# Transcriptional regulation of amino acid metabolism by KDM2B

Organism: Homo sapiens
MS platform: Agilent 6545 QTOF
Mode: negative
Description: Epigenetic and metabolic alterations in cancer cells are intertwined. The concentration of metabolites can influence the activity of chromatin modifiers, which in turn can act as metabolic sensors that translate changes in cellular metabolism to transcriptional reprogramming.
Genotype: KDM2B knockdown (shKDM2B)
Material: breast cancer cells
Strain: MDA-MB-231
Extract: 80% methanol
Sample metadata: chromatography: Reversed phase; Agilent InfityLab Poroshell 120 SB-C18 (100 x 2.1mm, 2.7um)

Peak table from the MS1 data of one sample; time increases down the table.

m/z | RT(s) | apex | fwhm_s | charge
192.928 | 976 | 4.5e4 | 25 | -
257.212 | 976 | 4.3e4 | 4 | -
188.932 | 976 | 3.6e4 | 13 | -
277.192 | 977 | 5.3e4 | 17 | -
413.025 | 977 | 3.6e4 | 22 | -
307.159 | 977 | 1.3e5 | 7 | 1
291.007 | 978 | 1.4e5 | 27 | -
321.210 | 978 | 1.1e5 | 17 | 1
355.195 | 978 | 4.0e4 | 6 | -
247.058 | 978 | 1.9e5 | 5 | -
206.016 | 978 | 9.3e4 | 6 | -
517.129 | 978 | 6.2e4 | 6 | 1
315.028 | 978 | 3.5e4 | 48 | -
512.300 | 980 | 1.5e5 | 5 | 1
180.899 | 981 | 5.0e4 | 17 | -
451.003 | 981 | 3.7e4 | 6 | -
379.216 | 982 | 5.8e4 | 8 | -
305.176 | 984 | 7.4e4 | 8 | 1
161.023 | 985 | 5.2e4 | 31 | -
286.997 | 985 | 4.7e4 | 51 | -
247.028 | 987 | 2.2e5 | 217 | -
313.158 | 987 | 8.2e4 | 14 | 1
206.050 | 988 | 9.7e4 | 31 | -
364.068 | 988 | 4.7e4 | 103 | -
188.932 | 989 | 3.8e4 | 8 | -
311.223 | 990 | 1.7e5 | 5 | 1
315.218 | 990 | 5.6e4 | 4 | -
255.196 | 991 | 1.8e5 | 4 | 1
483.109 | 991 | 1.1e5 | 4 | 1
283.228 | 991 | 1.1e5 | 6 | 1
451.002 | 991 | 3.4e4 | 7 | -
299.223 | 992 | 2.2e5 | 4 | 1
397.139 | 992 | 7.4e4 | 9 | 1
416.338 | 992 | 3.7e4 | 5 | -
437.292 | 993 | 5.6e4 | 4 | 1
305.187 | 993 | 4.5e4 | 86 | -
365.141 | 994 | 3.4e4 | 17 | -
343.213 | 995 | 3.4e4 | 3 | -
451.038 | 995 | 3.9e4 | 17 | -
512.300 | 996 | 1.1e5 | 4 | 1
503.131 | 997 | 6.3e4 | 6 | 1
467.014 | 998 | 3.8e4 | 28 | -
291.066 | 999 | 1.4e5 | 17 | -
371.244 | 1000 | 4.1e4 | 4 | -
538.316 | 1000 | 1.1e5 | 8 | -
299.149 | 1001 | 6.0e4 | 11 | -
257.176 | 1002 | 7.8e4 | 3 | -
277.192 | 1003 | 4.9e4 | 109 | -
199.170 | 1003 | 4.0e4 | 4 | -
180.899 | 1004 | 5.5e4 | 12 | -
243.196 | 1005 | 1.6e5 | 4 | 1
451.002 | 1005 | 3.6e4 | 5 | -
413.025 | 1005 | 3.4e4 | 11 | -
136.990 | 1006 | 1.6e5 | 4 | -
144.991 | 1006 | 1.0e5 | 12 | -
295.060 | 1006 | 5.4e4 | 200 | -
495.028 | 1006 | 3.6e4 | 82 | -
315.254 | 1007 | 1.9e5 | 6 | 1
285.244 | 1008 | 9.3e4 | 4 | 1
537.390 | 1008 | 4.8e4 | 7 | -
287.223 | 1008 | 3.5e4 | 4 | -
291.007 | 1008 | 1.4e5 | 11 | -
145.028 | 1009 | 9.9e4 | 13 | -
249.149 | 1010 | 1.2e5 | 3 | -
283.228 | 1010 | 3.4e4 | 4 | -
273.127 | 1011 | 5.2e4 | 13 | -
416.339 | 1012 | 4.9e4 | 3 | -
371.015 | 1013 | 4.0e4 | 90 | -
247.059 | 1014 | 2.0e5 | 16 | -
588.297 | 1014 | 7.2e4 | 8 | 1
188.932 | 1014 | 4.5e4 | 24 | -
538.316 | 1015 | 8.6e4 | 7 | 1
397.030 | 1017 | 3.6e4 | 9 | -
206.016 | 1017 | 9.4e4 | 37 | -
285.207 | 1017 | 3.6e4 | 5 | -
343.249 | 1018 | 5.5e4 | 7 | -
423.327 | 1018 | 4.1e4 | 8 | 1
313.238 | 1019 | 2.2e5 | 4 | 1
451.038 | 1019 | 4.6e4 | 55 | -
288.077 | 1019 | 4.7e4 | 3 | -
298.247 | 1020 | 1.7e5 | 7 | -
273.127 | 1020 | 5.5e4 | 18 | -
588.331 | 1021 | 1.0e5 | 4 | 1
564.331 | 1021 | 7.4e4 | 4 | 1
449.006 | 1021 | 3.9e4 | 37 | -
283.228 | 1021 | 3.9e4 | 5 | -
162.838 | 1021 | 1.8e5 | 218 | -
375.236 | 1021 | 4.0e4 | 3 | -
197.807 | 1022 | 1.2e5 | 30 | -
337.200 | 1022 | 6.0e4 | 4 | -
285.244 | 1024 | 3.5e4 | 6 | -
321.174 | 1024 | 5.9e4 | 7 | -
413.025 | 1025 | 3.7e4 | 20 | -
417.018 | 1026 | 3.6e4 | 8 | -
333.220 | 1026 | 3.4e4 | 9 | -
195.810 | 1026 | 1.2e5 | 29 | -
160.841 | 1027 | 1.9e5 | 227 | -
429.036 | 1027 | 3.4e4 | 3 | -
136.908 | 1028 | 3.6e4 | 31 | -
315.254 | 1028 | 1.1e5 | 6 | 1
